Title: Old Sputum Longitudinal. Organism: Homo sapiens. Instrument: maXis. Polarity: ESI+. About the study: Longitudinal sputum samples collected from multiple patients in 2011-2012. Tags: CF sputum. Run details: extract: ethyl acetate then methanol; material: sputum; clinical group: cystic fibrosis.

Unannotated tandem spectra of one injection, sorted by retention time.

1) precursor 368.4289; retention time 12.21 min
data = [(109.094, 292), (119.095, 611), (129.981, 486), (138.123, 1000), (161.131, 736), (175.063, 486), (177.162, 542), (181.135, 292), (185.009, 778), (199.020, 472), (203.009, 791), (223.126, 500), (256.125, 375), (284.314, 736), (309.019, 556), (311.156, 625), (320.084, 722), (324.314, 542), (331.170, 403), (337.138, 681), (351.043, 458), (351.144, 708), (354.223, 417), (366.173, 666), (366.215, 653)]

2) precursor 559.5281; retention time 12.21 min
data = [(105.063, 953), (122.086, 922), (129.981, 907), (161.121, 641), (201.919, 172), (227.189, 797), (270.009, 782), (283.265, 766), (301.165, 328), (333.179, 750), (358.067, 391), (392.346, 594), (430.268, 1000), (437.412, 703), (459.333, 547), (475.289, 797), (499.257, 547), (499.520, 672), (524.321, 641), (526.386, 578), (557.437, 594)]

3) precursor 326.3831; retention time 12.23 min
data = [(109.054, 786), (172.039, 786), (174.001, 514), (174.172, 1000), (186.215, 486), (198.964, 600), (233.895, 743), (244.280, 171), (265.141, 629), (280.802, 243), (284.324, 586), (295.126, 529), (309.173, 757), (324.173, 572), (324.216, 629)]

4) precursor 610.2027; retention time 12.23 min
data = [(82.875, 229), (98.982, 220), (117.082, 212), (133.077, 199), (149.038, 856), (169.045, 169), (177.109, 229), (189.104, 216), (203.077, 267), (204.935, 199), (211.932, 254), (221.079, 259), (233.220, 275), (239.094, 216), (241.100, 186), (264.263, 203), (281.042, 199), (282.070, 191), (283.255, 225), (286.004, 331), (299.063, 424), (301.058, 208), (311.293, 203), (313.262, 174), (326.329, 191), (326.372, 229), (355.069, 1000), (356.064, 369), (357.063, 229), (376.961, 178), (400.982, 356), (402.982, 208), (416.034, 208), (439.274, 203), (607.036, 259), (607.531, 331)]

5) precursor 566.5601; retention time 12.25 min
data = [(65.004, 93), (66.947, 90), (97.091, 108), (125.123, 75), (131.065, 99), (147.094, 80), (175.139, 73), (177.109, 69), (188.099, 86), (197.105, 95), (236.241, 64), (239.084, 65), (241.113, 82), (245.146, 107), (247.901, 90), (251.201, 62), (252.264, 116), (252.296, 105), (263.200, 56), (264.069, 88), (264.264, 1000), (265.266, 84), (281.723, 123), (282.276, 148), (283.264, 77), (284.285, 120), (284.298, 71), (288.093, 67), (310.311, 93), (311.297, 84), (325.158, 80), (363.297, 84), (378.175, 95), (438.228, 65), (458.805, 90), (531.533, 86)]

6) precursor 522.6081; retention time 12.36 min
data = [(122.090, 593), (133.079, 593), (141.014, 628), (147.995, 337), (184.887, 395), (214.174, 476), (229.091, 605), (253.112, 546), (266.270, 1000), (271.027, 267), (311.282, 186), (344.971, 418), (346.032, 465), (357.149, 651), (367.106, 651), (417.341, 535), (420.909, 349), (425.169, 128), (462.485, 360), (479.379, 232), (490.353, 569), (518.025, 314), (519.239, 453), (519.979, 593), (520.573, 546)]

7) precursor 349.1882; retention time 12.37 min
data = [(105.022, 653), (147.077, 1000), (164.138, 626), (173.107, 533), (181.942, 613), (197.166, 653), (224.233, 493), (249.143, 613), (266.123, 640), (287.213, 653), (290.157, 453), (347.140, 693), (347.251, 613)]

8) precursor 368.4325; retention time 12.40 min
data = [(96.021, 655), (122.090, 643), (129.985, 583), (162.993, 643), (164.008, 607), (178.906, 524), (203.176, 476), (267.162, 643), (281.265, 500), (324.321, 1000), (325.054, 428), (325.319, 607), (334.112, 452), (340.121, 321), (341.190, 500), (351.173, 476), (352.173, 452), (355.192, 428), (365.259, 250), (366.374, 548)]

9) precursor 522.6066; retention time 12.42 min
data = [(101.055, 316), (143.010, 272), (150.843, 304), (158.959, 234), (167.062, 95), (177.103, 367), (186.128, 298), (210.181, 361), (217.104, 342), (241.103, 215), (256.264, 823), (257.262, 304), (261.123, 278), (267.231, 177), (268.297, 1000), (269.274, 234), (270.951, 145), (281.059, 184), (282.288, 323), (283.281, 335), (315.155, 335), (353.201, 209), (371.154, 304), (372.186, 196), (380.177, 329), (431.444, 108), (450.262, 304), (455.661, 373), (459.180, 266), (464.464, 177), (494.255, 278), (506.543, 538), (507.533, 253), (519.308, 120), (519.353, 196), (520.237, 266)]

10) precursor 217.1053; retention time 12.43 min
data = [(113.053, 1000), (114.083, 286), (120.146, 405), (133.073, 325), (147.082, 333), (149.082, 190), (156.075, 365), (159.083, 389), (170.085, 286), (171.087, 397), (172.107, 405), (174.114, 413), (185.099, 452), (186.053, 413), (186.116, 444), (187.096, 357), (187.120, 849), (188.127, 397), (189.098, 254), (190.151, 206), (215.145, 778)]

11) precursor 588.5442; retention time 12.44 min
data = [(121.059, 1000), (133.091, 714), (145.117, 675), (177.102, 662), (191.117, 675), (200.134, 467), (207.201, 481), (217.944, 545), (226.944, 532), (243.060, 714), (245.102, 467), (257.225, 727), (261.036, 584), (264.254, 649), (266.172, 415), (286.273, 403), (296.153, 403), (303.695, 779), (312.281, 519), (334.244, 454), (365.196, 442), (375.152, 610), (404.218, 532), (427.829, 376), (477.570, 454), (487.666, 376), (523.315, 571), (551.315, 662), (559.883, 325), (585.338, 364)]

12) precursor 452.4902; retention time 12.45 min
data = [(123.077, 1000), (149.057, 1000), (173.000, 837), (173.074, 564), (175.013, 764), (186.045, 854), (187.031, 872), (188.025, 800), (197.069, 709), (214.212, 782), (216.920, 618), (242.973, 891), (263.769, 600), (283.188, 582), (284.284, 709), (326.276, 945), (368.061, 418), (371.328, 473), (383.923, 382), (387.968, 564), (391.145, 727), (391.275, 854), (404.138, 436), (413.260, 909), (434.986, 236), (436.323, 800)]

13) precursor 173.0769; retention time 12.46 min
data = [(62.885, 124), (94.890, 111), (104.039, 191), (115.046, 294), (116.051, 113), (117.052, 164), (126.966, 148), (127.049, 178), (128.053, 143), (129.039, 164), (129.066, 116), (129.920, 151), (130.065, 154), (131.067, 132), (133.073, 175), (134.089, 119), (141.064, 167), (141.161, 132), (143.062, 121), (143.079, 146), (144.061, 124), (145.007, 154), (145.069, 801), (146.075, 237), (147.083, 178), (153.053, 162), (155.056, 383), (156.055, 183), (156.074, 488), (156.200, 183), (157.080, 218), (158.091, 361), (159.087, 1000), (159.912, 127), (160.094, 973), (170.087, 111)]

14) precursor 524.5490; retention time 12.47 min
data = [(46.996, 111), (109.092, 82), (136.103, 123), (184.882, 114), (202.768, 129), (217.090, 126), (218.226, 190), (235.233, 149), (246.875, 129), (256.257, 456), (257.266, 137), (263.130, 111), (268.297, 1000), (269.160, 56), (269.292, 269), (269.764, 47), (270.847, 56), (283.282, 123), (286.297, 228), (355.820, 76), (383.070, 161), (389.341, 120), (427.224, 120), (467.248, 123), (477.291, 161), (495.229, 82), (506.527, 313), (507.537, 199), (517.881, 91), (520.951, 137), (521.187, 76), (521.346, 88), (522.593, 787)]

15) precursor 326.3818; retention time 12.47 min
data = [(104.871, 151), (113.050, 148), (137.068, 141), (153.058, 123), (172.039, 176), (191.068, 166), (219.094, 158), (241.104, 155), (243.889, 63), (261.908, 151), (282.134, 169), (290.239, 130), (292.099, 190), (307.165, 155), (324.126, 116), (324.169, 166), (324.209, 137), (324.262, 155), (326.377, 1000)]

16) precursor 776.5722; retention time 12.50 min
data = [(156.984, 152), (164.002, 270), (171.095, 120), (177.136, 164), (184.068, 1000), (185.080, 129), (189.162, 124), (208.012, 145), (230.996, 108), (255.222, 113), (308.303, 115), (313.287, 108), (332.297, 115), (362.270, 111), (387.287, 122), (388.376, 120), (389.291, 113), (390.273, 207), (391.267, 113), (413.253, 152), (435.758, 134), (478.000, 117), (483.181, 113), (497.304, 145), (635.541, 120), (636.535, 108), (637.558, 131), (648.560, 120), (730.519, 219), (731.487, 187), (732.515, 131), (733.513, 164), (737.915, 106), (773.634, 166), (774.542, 348), (774.640, 150)]

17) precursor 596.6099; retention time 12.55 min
data = [(57.032, 388), (91.932, 284), (119.079, 351), (129.084, 358), (130.908, 493), (132.069, 343), (133.081, 366), (147.091, 276), (167.177, 425), (173.152, 284), (183.211, 328), (195.113, 276), (265.273, 388), (267.153, 358), (269.208, 254), (290.245, 314), (311.292, 918), (312.209, 395), (312.321, 1000), (313.335, 239), (314.336, 276), (338.029, 239), (341.194, 366), (342.680, 425), (350.182, 381), (359.272, 209), (404.216, 239), (450.152, 261), (473.351, 448), (505.209, 276), (517.024, 343), (542.177, 537), (565.346, 299), (577.248, 224), (593.683, 373), (594.562, 328)]

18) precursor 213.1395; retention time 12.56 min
data = [(80.991, 327), (115.045, 421), (117.067, 355), (131.069, 495), (144.078, 486), (145.071, 355), (156.070, 336), (157.083, 580), (164.896, 421), (168.076, 467), (169.097, 514), (170.079, 467), (171.084, 411), (171.105, 421), (172.101, 430), (173.105, 374), (181.073, 346), (182.097, 607), (183.085, 888), (183.135, 402), (184.106, 851), (184.911, 327), (185.111, 551), (186.085, 505), (186.123, 355), (195.086, 1000), (195.105, 570), (196.098, 654), (197.097, 448), (198.114, 907), (199.115, 533), (200.113, 486), (201.147, 542), (210.114, 448), (211.119, 402), (211.148, 533)]

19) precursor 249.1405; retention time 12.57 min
data = [(121.057, 364), (145.076, 238), (166.117, 455), (177.104, 196), (178.114, 231), (189.115, 469), (192.073, 378), (194.080, 406), (195.099, 273), (218.093, 273), (220.122, 399), (221.100, 182), (233.095, 245), (234.112, 1000), (235.135, 406), (236.124, 308), (237.144, 252), (247.118, 259)]

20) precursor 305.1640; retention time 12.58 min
data = [(113.053, 1000), (114.053, 124), (132.076, 206), (144.958, 72), (146.053, 131), (150.086, 173), (159.115, 209), (187.096, 196), (203.136, 190), (203.204, 26), (203.877, 91), (223.105, 121), (236.024, 124), (241.966, 173), (249.136, 157), (260.172, 36), (263.152, 154), (279.174, 127), (287.145, 157), (289.158, 114), (290.180, 170), (292.054, 137), (293.126, 196), (302.901, 127), (303.181, 111), (305.165, 160)]

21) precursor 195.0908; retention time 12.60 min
data = [(62.895, 288), (122.090, 90), (129.082, 261), (131.051, 162), (135.095, 180), (135.112, 279), (138.123, 72), (140.040, 180), (150.124, 725), (155.057, 293), (163.113, 194), (165.139, 243), (167.062, 293), (168.077, 221), (169.079, 234), (178.029, 158), (178.059, 144), (179.045, 252), (180.079, 171), (181.026, 302), (181.086, 239), (182.086, 171), (195.089, 1000)]

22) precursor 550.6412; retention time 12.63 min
data = [(102.060, 157), (133.079, 137), (141.156, 152), (149.050, 83), (161.071, 129), (219.170, 129), (221.132, 152), (223.058, 94), (225.265, 100), (250.246, 123), (263.199, 269), (264.267, 137), (266.277, 352), (268.260, 123), (272.851, 129), (279.853, 100), (284.283, 71), (287.041, 134), (299.249, 123), (306.931, 100), (308.739, 160), (312.171, 126), (313.177, 1000), (314.179, 129), (315.785, 89), (357.157, 100), (360.149, 100), (421.788, 149), (506.274, 117), (508.273, 120), (533.531, 131), (543.889, 74), (547.472, 86), (548.012, 189), (548.524, 129), (548.650, 86)]

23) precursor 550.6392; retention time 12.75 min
data = [(119.947, 121), (133.081, 126), (145.950, 53), (149.055, 146), (239.112, 63), (252.037, 143), (264.189, 53), (264.270, 88), (266.094, 28), (266.279, 65), (267.277, 90), (284.294, 101), (302.922, 131), (313.177, 1000), (314.176, 63), (315.269, 38), (355.062, 88), (391.904, 111), (481.272, 108), (491.332, 50), (547.356, 118), (547.528, 166), (548.632, 75)]

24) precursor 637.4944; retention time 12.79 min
data = [(129.979, 286), (133.082, 281), (169.082, 307), (188.096, 281), (199.116, 255), (213.113, 281), (246.812, 266), (264.257, 266), (266.178, 281), (268.260, 234), (283.279, 276), (308.229, 323), (311.308, 297), (313.178, 865), (314.183, 510), (319.298, 271), (323.192, 266), (330.696, 224), (334.204, 240), (338.275, 406), (356.345, 281), (365.918, 234), (371.235, 240), (379.239, 245), (384.207, 391), (397.272, 1000), (398.275, 458), (468.766, 344), (475.293, 240), (503.382, 281), (548.837, 307), (599.880, 302), (607.516, 229), (633.919, 260), (635.523, 229), (637.487, 901)]

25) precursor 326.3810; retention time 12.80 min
data = [(141.944, 514), (181.044, 611), (198.213, 486), (199.113, 1000), (209.040, 722), (299.059, 403), (307.165, 819), (311.160, 264), (312.016, 458), (324.309, 514)]

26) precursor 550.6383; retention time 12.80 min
data = [(157.083, 242), (184.066, 268), (223.055, 222), (224.057, 160), (241.079, 315), (263.146, 191), (266.139, 299), (266.281, 783), (285.002, 242), (295.304, 237), (313.178, 1000), (314.189, 247), (335.179, 299), (355.058, 247), (373.173, 201), (385.257, 211), (404.957, 170), (413.154, 160), (418.350, 258), (447.278, 206), (458.886, 268), (480.212, 180), (483.268, 211), (506.736, 155), (513.498, 211), (524.631, 165), (529.985, 309), (532.541, 155), (540.132, 150), (547.533, 258), (548.399, 191), (548.525, 165), (548.590, 191), (548.622, 206), (549.093, 186)]

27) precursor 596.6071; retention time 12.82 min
data = [(119.084, 361), (123.057, 134), (133.082, 378), (167.098, 233), (175.106, 238), (177.104, 518), (185.841, 180), (240.851, 372), (249.247, 233), (311.288, 1000), (312.319, 506), (312.678, 244), (313.322, 238), (322.188, 163), (327.286, 250), (337.007, 378), (340.361, 244), (357.221, 227), (373.228, 250), (382.070, 227), (443.307, 192), (462.290, 302), (473.344, 186), (530.320, 198), (532.398, 285), (549.817, 337), (554.431, 157), (554.473, 256), (578.618, 244), (581.344, 140), (593.054, 355), (594.582, 221), (594.984, 215)]

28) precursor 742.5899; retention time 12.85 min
data = [(105.118, 61), (135.114, 54), (147.093, 61), (164.003, 272), (176.913, 61), (177.109, 64), (184.067, 1000), (185.072, 159), (193.111, 63), (239.055, 97), (247.196, 71), (257.057, 112), (259.165, 61), (267.166, 55), (279.263, 76), (287.253, 64), (338.282, 57), (431.274, 54), (463.218, 63), (481.219, 65), (481.345, 60), (489.797, 68), (576.555, 71), (582.941, 75), (599.475, 68), (601.509, 93), (602.531, 81), (619.526, 61), (620.530, 77), (681.478, 64), (683.448, 53), (684.487, 58), (703.465, 281), (704.475, 61), (739.527, 55), (740.557, 107)]

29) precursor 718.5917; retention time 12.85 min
data = [(61.037, 69), (133.081, 94), (153.156, 54), (159.135, 79), (161.177, 58), (165.113, 82), (172.106, 80), (184.067, 1000), (185.070, 70), (187.145, 56), (189.115, 64), (197.225, 60), (219.202, 67), (264.295, 54), (279.260, 54), (314.283, 61), (317.320, 79), (329.243, 56), (332.721, 70), (339.286, 127), (359.205, 66), (364.256, 67), (368.197, 61), (431.225, 57), (441.260, 75), (480.355, 58), (509.488, 61), (542.867, 89), (549.377, 80), (571.617, 86), (575.501, 162), (576.505, 64), (577.505, 72), (703.155, 75), (706.461, 63), (715.618, 57)]

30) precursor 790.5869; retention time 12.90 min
data = [(46.008, 226), (141.177, 368), (173.071, 610), (173.149, 295), (175.115, 295), (184.069, 1000), (195.121, 216), (215.124, 232), (216.112, 305), (235.154, 221), (255.209, 232), (289.950, 263), (308.173, 284), (332.718, 242), (339.293, 295), (340.283, 247), (364.166, 221), (422.270, 226), (491.283, 216), (522.245, 232), (553.372, 274), (603.518, 432), (603.557, 216), (605.551, 816), (606.540, 400), (606.643, 226), (607.511, 216), (637.475, 321), (731.505, 542), (732.504, 258), (732.590, 290), (735.527, 258), (773.566, 226), (787.613, 374), (788.495, 237), (790.580, 631)]

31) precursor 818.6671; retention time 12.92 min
data = [(101.081, 492), (117.084, 455), (145.997, 463), (157.106, 396), (184.068, 1000), (185.152, 425), (201.235, 463), (218.920, 321), (223.111, 433), (249.164, 366), (277.196, 366), (283.160, 336), (301.279, 328), (331.260, 343), (339.296, 321), (341.719, 343), (371.219, 306), (379.150, 351), (446.239, 313), (465.223, 343), (541.390, 470), (567.420, 336), (578.544, 336), (610.446, 366), (611.675, 298), (637.505, 298), (677.527, 336), (749.516, 373), (753.648, 328), (759.587, 298), (780.437, 366), (787.662, 313), (814.561, 321), (815.538, 313), (815.671, 388), (816.587, 403)]

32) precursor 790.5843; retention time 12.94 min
data = [(109.096, 86), (145.114, 86), (159.132, 72), (172.106, 84), (173.073, 118), (173.097, 69), (175.118, 81), (184.067, 1000), (193.039, 82), (208.132, 98), (210.114, 102), (237.137, 79), (260.149, 66), (269.234, 73), (313.187, 82), (337.258, 71), (339.294, 78), (369.209, 69), (481.441, 78), (485.281, 85), (520.337, 76), (520.949, 72), (532.373, 68), (603.515, 82), (604.547, 82), (605.549, 161), (607.559, 66), (637.478, 102), (646.421, 65), (731.494, 160), (732.502, 166), (748.478, 65), (787.449, 68), (788.606, 85), (788.868, 71), (790.576, 186)]

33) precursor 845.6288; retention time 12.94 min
data = [(90.063, 324), (115.077, 388), (117.049, 331), (146.113, 345), (169.876, 338), (184.065, 417), (231.137, 439), (232.103, 424), (239.093, 439), (265.934, 345), (266.993, 367), (268.973, 331), (297.092, 647), (304.221, 482), (321.277, 381), (323.284, 345), (327.310, 388), (341.065, 410), (355.066, 1000), (359.016, 381), (360.023, 396), (364.259, 367), (371.096, 388), (372.098, 374), (397.274, 331), (411.251, 367), (429.097, 417), (431.080, 360), (445.117, 705), (506.273, 324), (535.292, 345), (668.391, 352), (841.778, 338), (842.654, 324), (843.470, 367), (843.528, 331)]

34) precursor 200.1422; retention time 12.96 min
data = [(115.054, 244), (115.956, 281), (116.972, 331), (117.060, 219), (122.971, 125), (128.057, 337), (130.060, 294), (134.996, 281), (142.057, 238), (143.065, 244), (144.078, 150), (149.976, 300), (155.057, 406), (156.076, 562), (157.083, 219), (158.050, 225), (159.097, 331), (160.091, 188), (166.055, 162), (167.064, 244), (169.068, 1000), (170.085, 456), (171.089, 325), (172.100, 238), (173.112, 363), (175.131, 350), (175.223, 169), (182.091, 669), (183.085, 312), (184.097, 862), (185.099, 469), (186.111, 219), (187.180, 131), (188.129, 219), (198.123, 250), (200.139, 288)]

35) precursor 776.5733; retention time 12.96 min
data = [(105.064, 206), (133.102, 199), (157.118, 180), (161.099, 460), (164.002, 203), (165.008, 170), (171.110, 174), (175.903, 174), (184.068, 1000), (213.106, 196), (223.131, 164), (270.231, 183), (305.280, 167), (361.270, 688), (362.269, 251), (387.290, 283), (388.257, 212), (388.289, 206), (390.278, 244), (489.229, 151), (531.299, 164), (531.331, 164), (613.462, 161), (617.529, 164), (637.513, 187), (637.521, 154), (637.543, 241), (638.483, 170), (657.445, 151), (708.429, 174), (729.475, 280), (733.501, 251), (772.414, 167), (773.533, 238), (774.611, 289), (774.982, 248)]

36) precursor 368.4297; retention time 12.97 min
data = [(101.051, 556), (136.077, 475), (159.901, 414), (174.981, 394), (183.063, 566), (183.089, 455), (243.037, 566), (267.165, 546), (268.253, 475), (323.302, 364), (324.324, 1000), (324.354, 303), (350.301, 364), (366.359, 283), (366.789, 202)]

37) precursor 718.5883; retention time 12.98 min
data = [(79.017, 66), (81.926, 62), (84.938, 71), (108.075, 52), (121.022, 63), (133.079, 59), (135.047, 57), (145.114, 64), (146.113, 53), (164.000, 67), (177.083, 63), (184.067, 1000), (184.103, 45), (185.070, 125), (203.150, 54), (203.179, 58), (216.120, 72), (230.143, 47), (235.153, 48), (280.302, 57), (283.260, 47), (295.126, 53), (327.073, 46), (339.289, 134), (350.115, 46), (378.277, 63), (429.207, 53), (481.328, 46), (535.444, 46), (575.506, 176), (576.501, 100), (576.580, 49), (581.938, 57), (606.339, 58), (653.442, 53), (715.565, 52)]

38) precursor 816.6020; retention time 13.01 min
data = [(107.023, 203), (133.086, 159), (146.973, 183), (159.130, 214), (161.078, 230), (169.188, 153), (177.115, 149), (184.068, 1000), (201.153, 146), (207.998, 339), (223.123, 163), (264.270, 149), (303.182, 224), (323.288, 190), (342.315, 210), (388.356, 149), (527.313, 142), (563.362, 230), (577.526, 156), (605.571, 139), (628.540, 159), (629.648, 186), (672.441, 139), (678.548, 156), (689.543, 197), (750.751, 149), (757.515, 485), (758.342, 244), (758.512, 153), (759.518, 169), (768.561, 153), (801.639, 214), (812.519, 176), (812.611, 156), (813.482, 146), (816.591, 532)]

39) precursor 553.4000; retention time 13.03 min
data = [(94.055, 117), (115.959, 174), (131.054, 155), (133.082, 348), (169.017, 158), (177.109, 196), (197.175, 133), (223.059, 209), (263.199, 161), (264.189, 117), (269.023, 101), (296.306, 117), (298.337, 108), (299.052, 114), (312.167, 149), (313.176, 1000), (314.182, 231), (315.173, 136), (316.318, 114), (327.963, 165), (337.240, 146), (366.234, 120), (371.231, 171), (373.234, 136), (384.378, 180), (415.502, 155), (427.293, 168), (450.718, 127), (492.783, 203), (519.317, 117), (541.048, 127), (550.624, 838), (550.693, 117), (550.917, 142), (551.309, 111), (551.635, 506)]

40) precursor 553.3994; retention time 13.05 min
data = [(90.991, 160), (103.031, 114), (134.082, 140), (169.190, 114), (175.087, 124), (223.064, 96), (231.737, 84), (263.191, 89), (268.994, 117), (270.062, 96), (281.056, 69), (283.898, 152), (301.062, 114), (310.753, 48), (313.103, 109), (313.177, 1000), (313.783, 71), (314.177, 376), (315.173, 48), (316.177, 89), (329.193, 99), (343.141, 114), (355.070, 155), (371.089, 25), (380.294, 58), (389.305, 81), (421.220, 69), (448.268, 107), (454.812, 61), (490.512, 15), (499.244, 89), (501.398, 36), (550.632, 665), (551.226, 142), (551.343, 114), (551.630, 401)]
